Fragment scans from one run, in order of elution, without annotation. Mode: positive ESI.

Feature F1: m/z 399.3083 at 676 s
[115.963, 17]; [117.959, 8]; [118.967, 5]; [133.974, 5]; [135.971, 6]
[161.010, 5]; [337.103, 6]; [352.679, 5]; [397.332, 6]; [399.308, 100]

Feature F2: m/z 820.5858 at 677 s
[117.092, 90]; [175.134, 72]; [409.275, 65]; [438.291, 67]; [467.311, 100]
[496.335, 85]; [525.355, 74]; [554.373, 60]; [583.396, 99]; [795.554, 86]

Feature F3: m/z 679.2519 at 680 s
[337.105, 50]; [338.109, 9]; [365.137, 100]; [366.142, 20]; [367.138, 3]

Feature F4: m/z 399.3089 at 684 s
[115.965, 8]; [133.976, 6]; [147.114, 4]; [248.072, 11]; [264.103, 4]
[291.080, 5]; [345.661, 4]; [352.679, 18]; [353.680, 6]; [399.308, 100]

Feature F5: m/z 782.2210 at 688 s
[117.091, 54]; [175.134, 65]; [233.175, 49]; [409.271, 100]; [438.293, 70]
[447.287, 52]; [467.306, 68]; [505.335, 65]; [525.352, 60]; [737.505, 58]

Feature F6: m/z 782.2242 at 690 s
[117.092, 96]; [186.123, 60]; [351.226, 63]; [380.245, 68]; [409.269, 100]
[438.289, 86]; [467.305, 66]; [496.328, 87]; [525.352, 79]; [737.503, 58]

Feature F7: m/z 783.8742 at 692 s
[117.091, 10]; [351.226, 7]; [409.267, 10]; [447.295, 9]; [467.314, 15]
[496.334, 10]; [525.350, 13]; [554.380, 12]; [737.497, 11]; [783.877, 100]

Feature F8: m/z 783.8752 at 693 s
[409.269, 11]; [438.292, 13]; [447.290, 13]; [467.313, 18]; [496.335, 12]
[505.344, 9]; [525.355, 12]; [563.380, 9]; [679.460, 10]; [783.879, 100]

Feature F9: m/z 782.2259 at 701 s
[157.104, 67]; [175.134, 63]; [380.243, 57]; [389.252, 71]; [409.270, 87]
[438.291, 99]; [467.308, 79]; [496.332, 100]; [525.354, 66]; [563.377, 56]

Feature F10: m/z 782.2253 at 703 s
[99.081, 51]; [117.091, 75]; [175.135, 53]; [438.287, 54]; [447.291, 51]
[467.308, 73]; [505.337, 49]; [525.352, 100]; [554.871, 52]; [737.499, 67]

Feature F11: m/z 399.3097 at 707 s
[115.965, 11]; [116.970, 5]; [133.974, 5]; [399.309, 100]

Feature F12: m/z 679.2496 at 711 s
[337.105, 48]; [338.107, 9]; [339.113, 2]; [365.136, 100]; [366.140, 23]
[367.140, 3]

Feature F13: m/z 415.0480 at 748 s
[105.034, 28]; [149.060, 100]; [150.065, 10]; [150.985, 12]; [168.995, 5]
[195.011, 8]; [212.985, 13]; [220.989, 4]; [239.003, 19]; [283.025, 20]

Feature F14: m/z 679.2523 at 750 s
[337.105, 51]; [338.108, 11]; [365.137, 100]; [366.141, 28]; [367.140, 4]

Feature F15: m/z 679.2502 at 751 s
[337.105, 54]; [338.109, 11]; [365.053, 2]; [365.136, 100]; [366.140, 24]
[367.138, 4]

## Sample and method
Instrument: maXis
Method: C18 RP-UPLC maXis Impact positive mode
Run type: blank
